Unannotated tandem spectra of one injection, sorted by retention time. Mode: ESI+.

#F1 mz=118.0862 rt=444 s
118.0854 = 100; 118.5624 = 4

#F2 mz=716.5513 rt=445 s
133.0818 = 29; 158.9596 = 20; 184.0714 = 100; 315.2376 = 35
330.8326 = 30; 379.3534 = 28; 386.3041 = 18; 389.9660 = 22
404.4185 = 17; 446.7574 = 26; 458.7491 = 20; 480.9959 = 24
486.1982 = 23; 499.6772 = 20; 503.3149 = 34; 525.4279 = 20
528.4808 = 24; 542.1688 = 20; 548.7291 = 26; 609.8661 = 27
615.9146 = 17; 624.7377 = 19; 630.9242 = 34; 637.4373 = 27
639.1399 = 24; 646.7463 = 21; 672.8848 = 23; 675.0007 = 22

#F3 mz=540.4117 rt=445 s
157.0978 = 48; 167.9767 = 23; 185.8833 = 35; 186.1192 = 68
191.0852 = 39; 205.1634 = 50; 221.0878 = 34; 224.1131 = 30
233.1787 = 40; 245.9374 = 34; 301.2704 = 35; 313.2043 = 34
337.1212 = 40; 341.0454 = 19; 342.8577 = 40; 368.9979 = 35
373.2066 = 38; 414.7540 = 29; 427.2557 = 23; 429.9720 = 27
490.3229 = 27; 493.9259 = 23; 495.3849 = 20; 495.4380 = 31
498.4959 = 45; 507.5065 = 36; 528.1062 = 43; 540.4136 = 100

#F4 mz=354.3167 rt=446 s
89.0403 = 100; 99.0738 = 23; 115.0558 = 79; 117.0733 = 51
165.0906 = 54; 205.1975 = 46; 211.0421 = 59; 211.1895 = 73
216.9220 = 87; 217.0889 = 87; 218.9911 = 37; 222.9420 = 100
241.2153 = 66; 262.2968 = 61; 266.2459 = 27; 268.9907 = 57
298.3205 = 60; 310.3365 = 53; 311.1916 = 59; 313.2957 = 56
314.2888 = 41; 322.2221 = 44; 331.3015 = 53; 332.3022 = 39
333.8405 = 43; 339.1902 = 81

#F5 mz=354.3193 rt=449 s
97.0502 = 39; 140.0696 = 33; 156.9783 = 36; 160.0921 = 36
202.0122 = 27; 216.9339 = 30; 219.0619 = 40; 226.9554 = 49
283.0597 = 37; 285.0230 = 26; 286.8214 = 25; 296.3566 = 28
300.9153 = 41; 301.0602 = 37; 311.2795 = 18; 313.2890 = 30
314.2997 = 38; 329.2942 = 36; 331.2947 = 100; 332.3042 = 26
335.2406 = 6; 337.2346 = 23; 338.3599 = 30; 345.8756 = 26
354.3158 = 64

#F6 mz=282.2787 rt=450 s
81.0689 = 92; 83.0879 = 91; 107.0810 = 67; 123.1161 = 59
135.1144 = 68; 139.1100 = 73; 149.1381 = 100; 151.1966 = 73
186.8168 = 60; 209.0742 = 68; 263.9155 = 51; 265.2567 = 72

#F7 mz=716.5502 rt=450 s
85.1004 = 29; 89.0571 = 26; 133.0886 = 38; 168.0333 = 28
177.1154 = 41; 179.9069 = 26; 184.0739 = 26; 193.1102 = 25
216.9102 = 19; 365.1319 = 40; 389.1811 = 26; 423.2012 = 30
428.3533 = 23; 431.9569 = 23; 438.2141 = 21; 441.0610 = 27
493.7622 = 21; 513.2143 = 19; 561.7039 = 21; 580.3823 = 41
592.7122 = 30; 612.4312 = 28; 628.7587 = 19; 649.8944 = 22
681.3163 = 20; 699.5324 = 27; 702.6201 = 20; 716.5502 = 100

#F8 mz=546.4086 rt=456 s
80.9580 = 13; 129.0920 = 76; 133.9685 = 63; 181.0983 = 72
189.0188 = 55; 226.8834 = 69; 226.9523 = 88; 267.0479 = 51
280.8965 = 87; 318.7133 = 19; 337.1031 = 81; 337.3623 = 25
341.2548 = 48; 348.7950 = 46; 404.1268 = 48; 429.9928 = 73
448.8062 = 64; 488.4408 = 48; 500.0063 = 57; 505.1671 = 54
514.2104 = 64; 520.9310 = 69; 529.9948 = 57; 544.2864 = 100

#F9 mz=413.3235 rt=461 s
163.1476 = 22; 183.0862 = 36; 184.8874 = 18; 205.0782 = 21
293.1996 = 20; 302.0994 = 22; 311.8481 = 7; 330.8944 = 14
347.8640 = 28; 405.2628 = 34; 411.3625 = 46; 413.3289 = 100

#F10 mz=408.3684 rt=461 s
138.9965 = 74; 162.1335 = 56; 162.9065 = 38; 172.9837 = 11
177.1130 = 60; 184.0720 = 43; 195.1185 = 56; 196.0081 = 18
196.1223 = 60; 220.2110 = 39; 229.1620 = 49; 242.8486 = 88
272.9966 = 44; 287.0572 = 51; 359.9242 = 55; 363.3038 = 100
371.8219 = 26; 380.2409 = 73; 391.3369 = 50; 393.3577 = 41
397.2469 = 67; 406.1798 = 55

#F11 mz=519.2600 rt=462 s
143.0806 = 12; 152.0877 = 2; 158.1010 = 17; 200.9538 = 12
251.0484 = 12; 252.7838 = 6; 257.8183 = 11; 328.2486 = 12
350.3410 = 8; 352.8272 = 18; 364.1716 = 8; 393.3572 = 19
419.2559 = 12; 426.7626 = 16; 430.9412 = 11; 447.1692 = 10
475.8128 = 16; 476.7890 = 7; 481.1615 = 12; 481.9161 = 11
490.8027 = 11; 492.4601 = 14; 501.7545 = 4; 519.2588 = 100

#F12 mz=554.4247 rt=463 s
89.0609 = 18; 115.9638 = 20; 118.0950 = 20; 125.1316 = 26
165.0190 = 23; 205.1120 = 16; 246.9859 = 21; 258.9750 = 19
274.8815 = 26; 311.1704 = 19; 315.9685 = 17; 353.0922 = 21
355.1872 = 17; 413.7867 = 18; 418.8732 = 16; 437.8977 = 23
439.1924 = 22; 470.8604 = 17; 509.4118 = 15; 510.4078 = 18
528.4942 = 24; 537.4105 = 31; 537.5034 = 21; 538.8777 = 22
540.4972 = 19; 543.8036 = 15; 551.4750 = 16; 554.4228 = 100

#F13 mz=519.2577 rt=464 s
160.1070 = 18; 182.8896 = 14; 182.9084 = 9; 225.9798 = 26
229.1857 = 31; 233.0784 = 28; 243.1780 = 39; 258.8183 = 21
307.1194 = 39; 323.1361 = 14; 382.8303 = 24; 395.7618 = 44
402.8845 = 17; 455.1876 = 33; 457.7870 = 27; 475.2924 = 17
477.1491 = 16; 477.2924 = 18; 478.3093 = 22; 487.2416 = 28
494.3233 = 25; 499.1260 = 10; 503.2694 = 26; 513.4979 = 7
516.3625 = 22; 517.3503 = 20; 517.3884 = 29; 519.2601 = 100

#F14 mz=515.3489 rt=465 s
158.0736 = 38; 174.8949 = 16; 177.1155 = 12; 220.0249 = 22
232.8874 = 24; 239.9542 = 27; 257.1868 = 18; 291.2045 = 22
327.1439 = 26; 337.1139 = 21; 363.1708 = 19; 382.7411 = 22
433.2554 = 24; 443.2558 = 3; 458.9535 = 21; 468.8097 = 24
496.2304 = 13; 496.3766 = 16; 499.3707 = 9; 511.9543 = 10
513.4127 = 18; 513.5929 = 15; 515.3555 = 100

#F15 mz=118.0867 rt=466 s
83.9072 = 23; 118.0863 = 100

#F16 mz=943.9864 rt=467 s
140.0649 = 30; 163.0612 = 24; 175.1316 = 23; 200.9568 = 21
277.0912 = 22; 329.2472 = 24; 331.2016 = 17; 375.2911 = 24
379.0090 = 31; 379.3303 = 21; 381.7890 = 25; 390.8027 = 19
395.8769 = 27; 438.7847 = 21; 454.7598 = 22; 476.0646 = 27
479.6672 = 18; 520.2733 = 24; 522.3795 = 22; 539.9263 = 18
606.7675 = 21; 650.5640 = 18; 798.7775 = 18; 854.9211 = 24
875.3391 = 19; 904.0494 = 19; 941.6346 = 23; 943.9893 = 100

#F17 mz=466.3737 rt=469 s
117.0905 = 60; 130.9233 = 6; 141.1680 = 41; 144.8672 = 36
164.9194 = 27; 178.1116 = 53; 243.8498 = 28; 246.3084 = 24
252.0100 = 28; 266.1453 = 37; 267.1029 = 36; 327.8452 = 50
350.8434 = 44; 421.3602 = 51; 422.3615 = 51; 422.9109 = 31
428.7360 = 9; 428.9254 = 20; 445.9130 = 40; 449.3408 = 37
449.3914 = 28; 450.3654 = 33; 451.3701 = 34; 464.2751 = 34
466.3720 = 100

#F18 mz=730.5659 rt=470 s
133.0887 = 32; 139.0644 = 22; 163.0789 = 30; 175.0974 = 24
177.1129 = 18; 225.1738 = 17; 258.8569 = 19; 267.9940 = 15
285.1873 = 34; 299.7266 = 15; 322.8792 = 19; 401.2386 = 15
402.8090 = 27; 403.2919 = 21; 424.7570 = 17; 428.7569 = 15
466.8963 = 23; 481.2096 = 25; 488.6516 = 16; 530.2922 = 26
581.4943 = 16; 593.3080 = 18; 613.2928 = 23; 629.7065 = 23
647.1813 = 23; 688.9084 = 22; 714.5321 = 18; 730.5587 = 100

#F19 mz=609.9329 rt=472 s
117.0917 = 100; 163.1476 = 52; 175.1383 = 36; 202.1705 = 46
233.0393 = 39; 233.1698 = 49; 244.1638 = 70; 272.1498 = 57
281.1332 = 41; 284.8083 = 47; 293.2029 = 40; 297.1443 = 39
365.8317 = 37; 367.2971 = 46; 410.8164 = 36; 447.2832 = 43
448.3349 = 39; 477.1586 = 41; 546.3990 = 42; 564.3995 = 49
567.1833 = 52; 588.2157 = 44; 590.5178 = 38; 591.3538 = 39
593.2649 = 38; 598.9241 = 59; 601.9111 = 45; 609.9372 = 72

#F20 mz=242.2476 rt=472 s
127.1053 = 41; 131.9354 = 51; 200.9710 = 36; 242.2487 = 100

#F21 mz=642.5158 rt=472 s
89.0587 = 8; 127.1434 = 9; 133.0870 = 16; 134.0905 = 12
158.0912 = 10; 169.0116 = 9; 199.1264 = 8; 209.2268 = 7
239.0837 = 9; 252.8662 = 9; 284.0505 = 8; 299.2933 = 8
301.8368 = 9; 314.7721 = 8; 416.2576 = 9; 435.7917 = 11
467.1156 = 9; 502.5300 = 10; 517.1449 = 12; 525.7381 = 7
550.6683 = 9; 577.4269 = 9; 596.3579 = 7; 611.4532 = 9
612.7910 = 9; 625.4921 = 12; 640.6187 = 9; 642.5126 = 100

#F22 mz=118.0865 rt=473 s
89.3426 = 13; 89.5494 = 7; 118.0860 = 100

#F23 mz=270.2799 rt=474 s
99.0442 = 7; 183.1049 = 11; 212.8192 = 12; 214.2222 = 11
227.8606 = 15; 229.0686 = 13; 229.8937 = 15; 230.1198 = 13
235.2476 = 8; 255.1441 = 11; 270.2769 = 100

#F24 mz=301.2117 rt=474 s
82.9412 = 30; 109.0630 = 51; 145.1162 = 41; 150.1377 = 24
187.1105 = 46; 240.2407 = 37; 255.9195 = 43; 258.2603 = 58
276.2645 = 42; 283.1532 = 100

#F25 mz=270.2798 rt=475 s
151.0696 = 20; 245.9499 = 15; 254.1511 = 8; 270.2804 = 100

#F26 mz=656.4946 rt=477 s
89.0646 = 21; 123.1183 = 28; 133.0817 = 22; 173.9915 = 20
175.1078 = 21; 200.1317 = 21; 206.1109 = 29; 226.9431 = 24
249.1275 = 20; 300.2911 = 15; 305.2514 = 15; 307.2692 = 18
328.9152 = 21; 329.2433 = 14; 329.3011 = 18; 339.1572 = 23
375.0329 = 14; 400.8203 = 15; 401.2303 = 14; 425.3100 = 22
428.1888 = 16; 519.7244 = 22; 541.2940 = 21; 569.3102 = 20
581.2350 = 15; 653.9296 = 11; 654.4584 = 22; 656.4956 = 100

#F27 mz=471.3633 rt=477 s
187.1103 = 7; 198.8626 = 9; 202.9851 = 9; 216.9219 = 9
224.8635 = 8; 226.9581 = 10; 334.8109 = 7; 341.0342 = 3
348.7353 = 4; 383.8423 = 8; 415.4018 = 7; 417.6902 = 6
432.7711 = 7; 469.2830 = 7; 469.3556 = 6; 471.3649 = 100

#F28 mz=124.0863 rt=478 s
83.0498 = 2; 124.0877 = 100

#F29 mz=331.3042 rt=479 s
75.0250 = 39; 80.9437 = 36; 95.0260 = 44; 148.0864 = 36
149.0617 = 34; 150.0353 = 12; 196.9777 = 9; 267.1907 = 40
281.1762 = 35; 285.0597 = 40; 313.3098 = 30; 329.2867 = 20
331.3044 = 100

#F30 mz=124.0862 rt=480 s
100.0359 = 53; 124.0883 = 100

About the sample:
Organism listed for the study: Homo sapiens
Instrument: maXis
Preparation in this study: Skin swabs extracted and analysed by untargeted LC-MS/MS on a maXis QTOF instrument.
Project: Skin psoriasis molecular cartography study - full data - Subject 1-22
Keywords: Skin, Psoriasis
Accession: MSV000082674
